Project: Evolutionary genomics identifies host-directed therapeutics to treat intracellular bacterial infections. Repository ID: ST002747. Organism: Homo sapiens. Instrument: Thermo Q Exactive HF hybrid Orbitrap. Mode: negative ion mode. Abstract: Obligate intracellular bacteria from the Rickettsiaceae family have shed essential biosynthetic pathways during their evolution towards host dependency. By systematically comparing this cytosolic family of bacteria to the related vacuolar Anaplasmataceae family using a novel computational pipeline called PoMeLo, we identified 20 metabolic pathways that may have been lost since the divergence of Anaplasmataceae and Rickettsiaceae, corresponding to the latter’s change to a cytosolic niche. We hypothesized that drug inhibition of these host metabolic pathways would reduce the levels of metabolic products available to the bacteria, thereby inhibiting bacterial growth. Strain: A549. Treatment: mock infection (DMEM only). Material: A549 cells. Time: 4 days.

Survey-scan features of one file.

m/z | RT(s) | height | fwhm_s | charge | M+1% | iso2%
736.367 | 383 | 2.3e5 | 3 | - | - | -
578.517 | 383 | 2.2e5 | 5 | - | - | -
325.184 | 383 | 8.5e5 | 8 | 1 | 18 | -
265.148 | 383 | 6.4e5 | 7 | - | - | -
1428.080 | 383 | 5.3e5 | 5 | - | - | -
832.550 | 383 | 4.0e5 | 6 | - | - | -
682.507 | 383 | 2.8e5 | 4 | - | - | -
1445.082 | 383 | 2.2e5 | 5 | - | - | -
1432.078 | 383 | 1.8e5 | 4 | - | - | -
701.202 | 383 | 1.7e5 | 3 | - | - | -
699.522 | 384 | 8.2e5 | 4 | - | - | -
635.490 | 384 | 3.7e5 | 5 | 1 | 41 | -
1520.108 | 384 | 3.6e5 | 5 | 1 | 93 | -
884.638 | 384 | 3.3e5 | 9 | - | - | -
750.161 | 384 | 3.2e5 | 4 | - | - | -
1470.096 | 384 | 2.9e5 | 7 | 1 | 110 | -
365.342 | 384 | 2.5e5 | 15 | - | - | -
1499.157 | 384 | 2.4e5 | 14 | 1 | 85 | -
632.491 | 384 | 2.1e5 | 5 | - | - | -
596.547 | 384 | 1.8e5 | 6 | - | - | -
857.610 | 384 | 1.2e6 | 6 | - | - | -
676.528 | 384 | 7.4e5 | 6 | 1 | 49 | 19
685.506 | 384 | 6.0e5 | 4 | 1 | 46 | -
650.510 | 384 | 3.0e5 | 4 | - | - | -
750.179 | 384 | 3.0e5 | 3 | - | - | -
1494.092 | 384 | 2.8e5 | 7 | 1 | 108 | -
441.395 | 384 | 2.3e5 | 5 | - | - | -
619.462 | 384 | 2.2e5 | 3 | - | - | -
779.603 | 384 | 2.1e5 | 5 | - | - | -
1502.095 | 385 | 1.5e6 | 4 | 1 | 90 | 58
739.549 | 385 | 1.3e6 | 7 | - | - | -
1429.085 | 385 | 5.1e5 | 5 | 1 | 48 | -
1082.822 | 385 | 3.1e5 | 4 | - | - | -
493.359 | 385 | 2.7e5 | 23 | - | - | -
922.656 | 385 | 2.1e5 | 15 | - | - | -
727.588 | 385 | 1.7e5 | 4 | - | - | -
1478.097 | 385 | 8.6e5 | 4 | 1 | 95 | 48
1562.153 | 385 | 3.5e5 | 4 | 1 | 95 | 55
750.912 | 385 | 2.9e5 | 4 | 1 | 53 | -
935.597 | 385 | 2.8e5 | 7 | - | - | -
359.154 | 385 | 2.0e5 | 16 | - | - | -
1102.720 | 385 | 1.9e5 | 3 | - | - | -
780.556 | 386 | 1.2e6 | 6 | 1 | 49 | -
301.795 | 386 | 6.5e5 | 4 | - | - | -
711.522 | 386 | 6.5e5 | 6 | - | - | -
793.616 | 386 | 2.5e5 | 5 | - | - | -
833.554 | 386 | 1.9e5 | 7 | - | - | -
856.647 | 386 | 1.3e6 | 5 | 1 | 51 | -
674.350 | 386 | 1.1e6 | 4 | 1 | 30 | -
829.650 | 386 | 8.0e5 | 5 | - | - | -
1512.136 | 386 | 4.4e5 | 5 | 1 | 103 | -
853.610 | 386 | 3.4e5 | 4 | - | - | -
709.526 | 386 | 1.9e5 | 4 | - | - | -
923.659 | 386 | 1.8e5 | 4 | - | - | -
1083.823 | 386 | 1.8e5 | 6 | - | - | -
756.556 | 387 | 1.5e6 | 9 | 1 | 49 | 17
843.666 | 387 | 1.4e6 | 5 | 1 | 46 | 16
842.631 | 387 | 8.3e5 | 8 | - | - | -
817.648 | 387 | 7.4e5 | 4 | 1 | 50 | -
803.632 | 387 | 4.9e5 | 5 | - | - | -
708.522 | 387 | 2.5e5 | 4 | - | - | -
301.785 | 387 | 2.2e5 | 4 | - | - | -
803.595 | 387 | 8.1e5 | 6 | - | - | -
796.389 | 387 | 2.5e5 | 4 | 1 | 49 | -
810.405 | 387 | 2.1e5 | 5 | - | - | -
802.568 | 388 | 4.9e5 | 3 | - | - | -
812.384 | 388 | 3.4e5 | 4 | 1 | 48 | -
1538.152 | 388 | 3.2e5 | 8 | 1 | 84 | -
826.400 | 388 | 2.9e5 | 5 | 1 | 46 | -
751.362 | 388 | 2.0e5 | 4 | - | - | -
1099.272 | 388 | 2.0e5 | 4 | - | - | -
748.388 | 389 | 1.0e6 | 4 | 1 | 36 | 11
1488.137 | 389 | 4.2e5 | 5 | 1 | 75 | 80
746.570 | 389 | 1.9e5 | 4 | - | - | -
878.629 | 389 | 1.8e5 | 5 | - | - | -
606.377 | 389 | 1.7e5 | 4 | - | - | -
313.079 | 389 | 1.7e5 | 3 | - | - | -
734.372 | 389 | 1.0e6 | 4 | 1 | 36 | 15
223.028 | 389 | 4.7e5 | 4 | - | - | -
239.060 | 389 | 3.4e5 | 4 | - | - | -
1100.275 | 389 | 2.3e5 | 3 | 1 | 78 | 51
731.372 | 389 | 2.0e5 | 4 | - | - | -
1594.205 | 390 | 1.9e5 | 3 | 1 | 110 | -
1514.152 | 390 | 5.3e5 | 9 | 1 | 94 | 79
1540.166 | 390 | 4.5e5 | 7 | 1 | 78 | -
928.629 | 390 | 3.7e5 | 8 | 1 | 56 | -
852.662 | 391 | 2.4e5 | 6 | 1 | 62 | -
795.634 | 391 | 2.2e5 | 4 | 1 | 59 | -
919.629 | 391 | 2.1e5 | 6 | - | - | -
779.577 | 391 | 2.6e5 | 4 | - | - | -
599.490 | 391 | 2.1e5 | 6 | 1 | 48 | -
914.612 | 392 | 3.7e5 | 8 | 1 | 62 | -
852.451 | 392 | 3.0e5 | 7 | - | - | -
730.569 | 392 | 2.9e5 | 6 | - | - | -
866.467 | 392 | 2.6e5 | 7 | 1 | 46 | -
766.574 | 392 | 2.2e5 | 10 | - | - | -
849.597 | 392 | 1.8e5 | 9 | 1 | 71 | -
772.585 | 393 | 6.9e5 | 7 | 1 | 67 | -
822.581 | 393 | 1.9e5 | 5 | - | - | -
872.681 | 393 | 1.9e5 | 4 | - | - | -
850.638 | 393 | 2.9e5 | 6 | - | - | -
1558.171 | 394 | 8.4e5 | 4 | 1 | 39 | -
875.652 | 394 | 3.2e5 | 8 | - | - | -
611.490 | 395 | 1.1e6 | 10 | 1 | 41 | -
661.506 | 395 | 5.8e5 | 4 | 1 | 46 | 21
301.794 | 395 | 4.9e5 | 5 | - | - | -
684.433 | 395 | 2.0e5 | 23 | - | - | -
808.389 | 395 | 1.9e5 | 4 | - | - | -
619.462 | 395 | 1.9e5 | 7 | - | - | -
1556.164 | 395 | 1.5e6 | 5 | 1 | 105 | -
675.522 | 395 | 8.3e5 | 6 | - | - | -
880.645 | 395 | 4.2e5 | 10 | - | - | -
768.938 | 395 | 1.9e5 | 5 | - | - | -
819.634 | 396 | 4.9e5 | 7 | - | - | -
744.457 | 396 | 3.2e5 | 4 | - | - | -
658.507 | 396 | 3.0e5 | 4 | 1 | 50 | -
850.436 | 396 | 2.7e5 | 5 | - | - | -
522.526 | 396 | 1.9e5 | 4 | - | - | -
798.599 | 396 | 1.7e5 | 2 | - | - | -
1538.114 | 396 | 6.4e5 | 3 | 1 | 117 | 49
608.490 | 396 | 5.2e5 | 5 | 1 | 35 | -
850.560 | 396 | 4.6e5 | 4 | 1 | 62 | -
866.630 | 396 | 2.6e5 | 6 | - | - | -
1496.108 | 396 | 2.2e5 | 6 | 1 | 74 | -
864.451 | 396 | 2.0e5 | 5 | - | - | -
1480.927 | 396 | 1.9e5 | 5 | 1 | 108 | -
720.337 | 397 | 2.1e5 | 7 | - | - | -
764.561 | 397 | 1.2e6 | 7 | - | - | -
1582.179 | 397 | 5.8e5 | 5 | 1 | 99 | 57
1566.183 | 397 | 2.3e5 | 6 | 1 | 112 | -
836.544 | 397 | 2.2e5 | 5 | - | - | -
636.519 | 397 | 2.1e5 | 5 | - | - | -
585.522 | 398 | 1.1e6 | 3 | 1 | 54 | -
818.630 | 398 | 1.1e6 | 6 | - | - | -
558.503 | 398 | 2.9e5 | 3 | 1 | 36 | -
940.628 | 398 | 2.1e5 | 5 | 1 | 59 | -
765.565 | 398 | 5.7e5 | 7 | - | - | -
897.644 | 398 | 2.8e5 | 5 | - | - | -
598.518 | 398 | 2.7e5 | 4 | - | - | -
1533.166 | 398 | 2.3e5 | 5 | - | - | -
704.512 | 398 | 1.8e5 | 4 | 1 | 58 | -
816.578 | 399 | 5.8e5 | 7 | - | - | -
714.303 | 399 | 5.4e5 | 4 | 1 | 31 | 41
628.481 | 399 | 2.8e5 | 6 | 1 | 60 | -
954.645 | 399 | 2.1e5 | 4 | - | - | -
601.462 | 399 | 1.9e5 | 7 | - | - | -
798.602 | 399 | 1.8e5 | 3 | - | - | -
830.631 | 399 | 1.2e6 | 4 | 1 | 48 | -
687.521 | 399 | 1.0e6 | 5 | 1 | 53 | -
884.639 | 399 | 9.5e5 | 10 | 1 | 64 | -
638.509 | 399 | 9.5e5 | 10 | - | - | -
311.169 | 399 | 9.2e5 | 4 | 1 | 18 | -
265.148 | 399 | 8.1e5 | 4 | 1 | 13 | -
855.624 | 399 | 8.1e5 | 10 | - | - | -
868.647 | 399 | 6.4e5 | 5 | - | - | -
684.523 | 399 | 5.1e5 | 5 | 1 | 41 | -
1163.752 | 399 | 4.6e5 | 6 | 1 | 61 | -
309.173 | 399 | 3.3e5 | 6 | - | - | -
839.630 | 399 | 2.8e5 | 6 | - | - | -
655.499 | 399 | 2.8e5 | 4 | - | - | -
1590.179 | 399 | 2.6e5 | 4 | 1 | 91 | 71
353.200 | 399 | 2.3e5 | 4 | - | - | -
786.531 | 399 | 1.9e5 | 4 | - | - | -
867.633 | 399 | 1.9e5 | 10 | - | - | -
600.514 | 400 | 1.4e6 | 3 | 1 | 39 | 32
898.656 | 400 | 1.4e6 | 11 | 1 | 56 | 24
882.664 | 400 | 9.5e5 | 5 | 1 | 48 | -
325.184 | 400 | 7.8e5 | 5 | 1 | 18 | -
816.615 | 400 | 6.7e5 | 4 | - | - | -
564.536 | 400 | 5.4e5 | 5 | - | - | -
301.787 | 400 | 4.5e5 | 3 | - | - | -
896.642 | 400 | 4.3e5 | 6 | - | - | -
1277.847 | 400 | 3.6e5 | 4 | 1 | 75 | -
721.332 | 400 | 3.0e5 | 6 | - | - | -
1532.160 | 400 | 2.6e5 | 4 | - | - | -
881.645 | 400 | 2.6e5 | 8 | - | - | -
673.482 | 400 | 2.1e5 | 4 | - | - | -
852.660 | 400 | 1.9e5 | 13 | - | - | -
855.667 | 400 | 1.4e6 | 6 | - | - | -
607.543 | 400 | 6.9e5 | 5 | 1 | 44 | -
1559.183 | 400 | 6.2e5 | 4 | 1 | 57 | -
1542.181 | 400 | 4.1e5 | 5 | - | - | -
603.515 | 400 | 2.9e5 | 2 | - | - | -
297.153 | 400 | 2.8e5 | 4 | - | - | -
678.531 | 400 | 2.3e5 | 4 | - | - | -
740.350 | 400 | 2.1e5 | 6 | - | - | -
1464.102 | 400 | 2.0e5 | 2 | 1 | 74 | -
1568.196 | 400 | 1.9e5 | 6 | 1 | 76 | -
1544.194 | 400 | 1.9e5 | 5 | - | - | -
854.630 | 400 | 1.5e6 | 6 | - | - | -
724.331 | 400 | 1.2e6 | 6 | 1 | 27 | -
1310.099 | 400 | 3.6e5 | 4 | 1 | 91 | 42
329.249 | 400 | 1.9e5 | 15 | - | - | -
1522.121 | 401 | 4.3e5 | 4 | 1 | 86 | -
1555.218 | 401 | 4.4e5 | 5 | 1 | 89 | 46
1514.111 | 401 | 2.1e5 | 9 | - | - | -
744.494 | 402 | 5.3e5 | 6 | - | - | -
1077.834 | 402 | 1.9e5 | 7 | - | - | -
744.456 | 402 | 3.9e5 | 8 | - | - | -
1501.133 | 402 | 2.3e5 | 6 | - | - | -
840.615 | 403 | 8.7e5 | 6 | 1 | 62 | -
666.365 | 403 | 7.1e5 | 4 | 1 | 35 | -
734.373 | 403 | 4.6e5 | 3 | 1 | 36 | -
488.378 | 403 | 9.5e5 | 4 | 1 | 35 | -
812.384 | 403 | 7.8e5 | 4 | 1 | 39 | -
608.565 | 403 | 4.9e5 | 4 | 1 | 37 | -
594.548 | 403 | 3.9e5 | 4 | - | - | -
1498.123 | 404 | 1.3e6 | 5 | 1 | 92 | 48
826.399 | 404 | 6.9e5 | 4 | 1 | 41 | -
1512.098 | 404 | 3.9e5 | 6 | 1 | 96 | -
716.556 | 404 | 3.6e5 | 11 | - | - | -
595.544 | 404 | 3.4e5 | 9 | - | - | -
1540.163 | 404 | 2.7e5 | 8 | - | - | -
493.360 | 404 | 2.7e5 | 41 | 1 | 40 | -
416.022 | 404 | 2.3e5 | 6 | - | - | -
581.527 | 404 | 2.2e5 | 16 | - | - | -
826.560 | 404 | 1.1e6 | 8 | 1 | 53 | 18
812.544 | 404 | 6.0e5 | 8 | - | - | -
807.551 | 404 | 4.5e5 | 7 | 1 | 43 | -
809.386 | 404 | 3.3e5 | 4 | - | - | -
829.646 | 404 | 3.0e5 | 6 | - | - | -
1460.107 | 404 | 1.9e5 | 6 | 1 | 91 | 55
757.558 | 404 | 1.8e5 | 4 | - | - | -
824.420 | 404 | 1.8e5 | 3 | - | - | -
383.175 | 404 | 1.7e5 | 9 | - | - | -
634.506 | 405 | 9.7e5 | 10 | 1 | 44 | -
929.608 | 405 | 2.7e5 | 6 | - | - | -
1076.832 | 405 | 2.5e5 | 7 | - | - | -
1585.198 | 405 | 2.3e5 | 6 | - | - | -
745.459 | 405 | 2.0e5 | 9 | - | - | -
650.574 | 405 | 2.5e5 | 6 | 1 | 48 | -
445.354 | 405 | 2.3e5 | 28 | 1 | 40 | -
782.571 | 405 | 1.2e6 | 6 | 1 | 43 | 15
1516.132 | 405 | 4.8e5 | 4 | 1 | 93 | 47
765.564 | 405 | 3.8e5 | 5 | - | - | -
1524.136 | 405 | 3.7e5 | 5 | 1 | 96 | 52
636.558 | 405 | 1.7e5 | 7 | - | - | -
811.407 | 406 | 2.8e5 | 4 | - | - | -
813.547 | 406 | 2.5e5 | 9 | - | - | -
843.664 | 406 | 1.3e6 | 5 | 1 | 50 | 16
654.497 | 406 | 5.9e5 | 5 | - | - | -
1543.198 | 406 | 3.4e5 | 8 | 1 | 107 | -
749.371 | 406 | 2.2e5 | 4 | - | - | -
796.389 | 407 | 8.3e5 | 4 | 1 | 36 | -
790.599 | 407 | 7.1e5 | 5 | 1 | 46 | -
793.390 | 407 | 2.4e5 | 4 | 1 | 36 | -
840.660 | 407 | 2.0e5 | 11 | - | - | -
804.617 | 408 | 9.0e5 | 5 | 1 | 58 | -
810.406 | 408 | 7.1e5 | 4 | - | - | -
748.367 | 408 | 5.2e5 | 5 | - | - | -
869.645 | 408 | 4.7e5 | 5 | - | - | -
889.703 | 408 | 4.5e5 | 5 | 1 | 54 | -
653.548 | 408 | 3.7e5 | 2 | - | - | -
875.688 | 408 | 2.3e5 | 5 | - | - | -
911.659 | 408 | 1.8e5 | 14 | - | - | -
409.405 | 409 | 4.9e5 | 5 | - | - | -
866.675 | 409 | 3.6e5 | 4 | 1 | 58 | -
1542.183 | 409 | 2.8e5 | 6 | - | - | -
906.661 | 409 | 1.7e5 | 10 | - | - | -
740.562 | 409 | 1.2e6 | 6 | 1 | 50 | -
882.662 | 409 | 7.9e5 | 6 | - | - | -
822.594 | 409 | 3.8e5 | 6 | 1 | 26 | -
898.614 | 409 | 2.8e5 | 5 | 1 | 70 | -
833.602 | 409 | 2.8e5 | 4 | - | - | -
732.557 | 410 | 3.6e5 | 4 | 1 | 43 | -
861.642 | 410 | 3.3e5 | 9 | - | - | -
910.655 | 410 | 3.2e5 | 12 | - | - | -
680.513 | 410 | 2.5e5 | 7 | - | - | -
839.630 | 410 | 2.4e5 | 6 | - | - | -
924.674 | 410 | 4.0e5 | 12 | 1 | 69 | -
633.620 | 410 | 3.5e5 | 5 | 1 | 37 | -
852.576 | 410 | 2.6e5 | 6 | - | - | -
1550.184 | 410 | 1.8e5 | 7 | - | - | -
813.615 | 411 | 7.4e5 | 5 | 1 | 61 | -
912.631 | 411 | 3.6e5 | 5 | 1 | 57 | -
1518.181 | 411 | 1.7e5 | 7 | 1 | 115 | -
888.635 | 411 | 2.6e5 | 5 | - | - | -
1578.240 | 411 | 2.0e5 | 4 | 1 | 92 | -
1103.733 | 411 | 2.0e5 | 5 | - | - | -
781.596 | 412 | 5.7e5 | 6 | 1 | 36 | -
869.681 | 412 | 2.2e5 | 5 | - | - | -
1551.190 | 412 | 1.9e5 | 5 | - | - | -
683.527 | 412 | 8.6e5 | 4 | 1 | 61 | 14
789.614 | 412 | 7.7e5 | 5 | 1 | 48 | -
874.617 | 412 | 2.8e5 | 6 | 1 | 55 | -
493.363 | 412 | 2.2e5 | 4 | - | - | -
809.602 | 412 | 2.0e5 | 11 | - | - | -
1564.225 | 412 | 1.8e5 | 3 | 1 | 99 | -
808.636 | 412 | 1.3e6 | 5 | 1 | 18 | -
669.511 | 412 | 6.9e5 | 4 | 1 | 51 | 16
1524.170 | 412 | 4.9e5 | 4 | 1 | 77 | -
666.511 | 412 | 3.2e5 | 4 | 1 | 35 | -
854.431 | 412 | 2.5e5 | 4 | 1 | 50 | -
883.695 | 412 | 2.2e5 | 6 | 1 | 75 | -
857.681 | 413 | 6.2e5 | 4 | - | - | -
802.577 | 413 | 5.9e5 | 5 | 1 | 59 | -
344.136 | 413 | 5.1e5 | 40 | 1 | 25 | -
918.304 | 413 | 4.3e5 | 5 | 1 | 42 | -
871.693 | 413 | 3.5e5 | 8 | - | - | -
758.429 | 413 | 3.4e5 | 5 | 1 | 45 | -
843.664 | 413 | 3.2e5 | 4 | - | - | -
840.415 | 413 | 2.7e5 | 4 | 1 | 53 | -
695.527 | 413 | 1.7e5 | 6 | - | - | -
824.420 | 413 | 1.7e5 | 6 | - | - | -
1494.942 | 414 | 4.4e5 | 6 | 1 | 97 | 53
301.788 | 414 | 3.9e5 | 4 | - | - | -
1532.142 | 414 | 2.1e5 | 4 | 1 | 97 | 69
904.288 | 414 | 2.1e5 | 4 | 1 | 36 | -
606.559 | 414 | 1.4e6 | 5 | 1 | 46 | -
1500.177 | 414 | 7.4e5 | 4 | 1 | 70 | 53
834.566 | 414 | 7.4e5 | 6 | 1 | 57 | -
1506.126 | 414 | 6.2e5 | 4 | 1 | 96 | 54
678.543 | 414 | 4.9e5 | 14 | - | - | -
847.661 | 414 | 4.8e5 | 5 | 1 | 63 | -
886.656 | 414 | 3.9e5 | 9 | - | - | -
563.553 | 414 | 3.2e5 | 6 | 1 | 54 | -
815.560 | 414 | 2.6e5 | 7 | - | - | -
1084.836 | 414 | 2.3e5 | 5 | 1 | 68 | -
921.278 | 414 | 2.0e5 | 4 | - | - | -
1580.250 | 414 | 2.0e5 | 7 | 1 | 81 | 45
1317.119 | 414 | 1.9e5 | 4 | 1 | 98 | 48
602.530 | 414 | 1.8e5 | 5 | - | - | -
1129.749 | 414 | 1.7e5 | 6 | 1 | 72 | -
838.435 | 414 | 1.7e5 | 4 | - | - | -
861.676 | 415 | 8.8e5 | 5 | 1 | 63 | 17
734.373 | 415 | 3.2e5 | 4 | - | - | -
798.368 | 415 | 2.8e5 | 3 | 1 | 38 | -
709.542 | 415 | 2.4e5 | 5 | 1 | 66 | -
784.352 | 415 | 2.2e5 | 5 | - | - | -
937.614 | 415 | 2.2e5 | 7 | 1 | 79 | -
612.560 | 415 | 1.8e5 | 5 | 1 | 53 | -
599.530 | 415 | 7.1e5 | 6 | 1 | 42 | 35
782.570 | 415 | 3.4e5 | 5 | - | - | -
1524.140 | 415 | 2.5e5 | 2 | - | - | -
1526.189 | 416 | 6.5e5 | 7 | 1 | 92 | -
884.640 | 416 | 5.5e5 | 7 | - | - | -
647.586 | 416 | 4.0e5 | 7 | 1 | 41 | -
1178.779 | 416 | 3.3e5 | 5 | 1 | 70 | -
629.549 | 416 | 3.1e5 | 5 | - | - | -
723.537 | 416 | 2.7e5 | 5 | 1 | 64 | 24
1192.795 | 416 | 9.4e5 | 6 | 1 | 70 | 27
820.549 | 416 | 2.4e5 | 6 | - | - | -
652.564 | 416 | 2.0e5 | 6 | - | - | -
742.573 | 416 | 1.9e5 | 15 | - | - | -
857.646 | 417 | 7.2e5 | 5 | - | - | -
1291.863 | 417 | 5.9e5 | 4 | 1 | 78 | 37
1166.779 | 417 | 3.5e5 | 5 | 1 | 70 | 28
808.598 | 417 | 3.0e5 | 6 | - | - | -
915.652 | 418 | 3.4e5 | 5 | 1 | 31 | -
758.608 | 418 | 2.6e5 | 6 | - | - | -
1592.258 | 418 | 1.8e5 | 4 | 1 | 103 | -
900.632 | 418 | 6.4e5 | 5 | 1 | 55 | 19
835.619 | 418 | 4.8e5 | 5 | 1 | 54 | 23
858.622 | 418 | 3.5e5 | 7 | 1 | 67 | -
815.630 | 419 | 1.2e6 | 6 | 1 | 48 | 16
914.650 | 419 | 6.9e5 | 5 | - | - | -
870.669 | 419 | 6.1e5 | 6 | 1 | 48 | -
950.688 | 419 | 3.4e5 | 5 | 1 | 74 | 16
820.589 | 419 | 2.4e5 | 5 | - | - | -
796.390 | 419 | 2.3e5 | 4 | 1 | 32 | -
936.672 | 419 | 2.1e5 | 6 | - | - | -
223.028 | 419 | 4.2e5 | 5 | - | - | -
810.405 | 419 | 2.1e5 | 6 | 1 | 43 | -
668.528 | 419 | 1.9e5 | 4 | - | - | -
810.647 | 419 | 1.8e5 | 5 | - | - | -
873.675 | 420 | 6.6e5 | 4 | 1 | 73 | -
685.542 | 420 | 5.7e5 | 4 | - | - | -
686.542 | 420 | 4.1e5 | 4 | - | - | -
671.527 | 420 | 2.6e5 | 5 | 1 | 62 | -
239.060 | 420 | 2.4e5 | 4 | - | - | -
1502.191 | 420 | 5.0e5 | 4 | 1 | 108 | 48
868.647 | 420 | 3.4e5 | 6 | - | - | -
908.679 | 420 | 3.0e5 | 4 | - | - | -
661.498 | 420 | 2.7e5 | 4 | - | - | -
887.689 | 421 | 1.5e6 | 6 | 1 | 55 | 17
882.661 | 421 | 5.8e5 | 5 | 1 | 49 | -
688.517 | 421 | 3.1e5 | 4 | - | - | -
705.578 | 421 | 2.4e5 | 10 | 1 | 60 | -
598.517 | 421 | 2.3e5 | 8 | - | - | -
894.661 | 421 | 2.3e5 | 5 | 1 | 71 | -
641.549 | 421 | 2.1e5 | 4 | 1 | 40 | -
813.540 | 421 | 2.0e5 | 4 | - | - | -
711.559 | 421 | 1.9e5 | 5 | 1 | 52 | -
697.440 | 421 | 1.9e5 | 28 | - | - | -
836.580 | 421 | 1.8e5 | 4 | - | - | -
1557.239 | 421 | 1.8e5 | 4 | 1 | 97 | 50
758.572 | 422 | 1.2e6 | 8 | 1 | 48 | -
810.565 | 422 | 1.2e6 | 4 | 1 | 53 | 13
796.550 | 422 | 4.8e5 | 4 | 1 | 39 | -
1528.208 | 422 | 3.6e5 | 4 | 1 | 90 | 52
394.263 | 422 | 3.2e5 | 11 | 1 | 32 | -
1191.784 | 422 | 3.0e5 | 6 | - | - | -
1484.142 | 422 | 2.2e5 | 4 | 1 | 93 | 50
367.244 | 422 | 2.0e5 | 11 | - | - | -
1480.109 | 422 | 1.8e5 | 4 | 1 | 92 | 64
1458.128 | 422 | 8.4e5 | 4 | 1 | 104 | 46
791.557 | 422 | 3.3e5 | 5 | 1 | 49 | -
671.559 | 422 | 2.5e5 | 3 | 1 | 44 | -
841.645 | 422 | 2.5e5 | 7 | - | - | -
508.350 | 423 | 2.5e5 | 10 | - | - | -
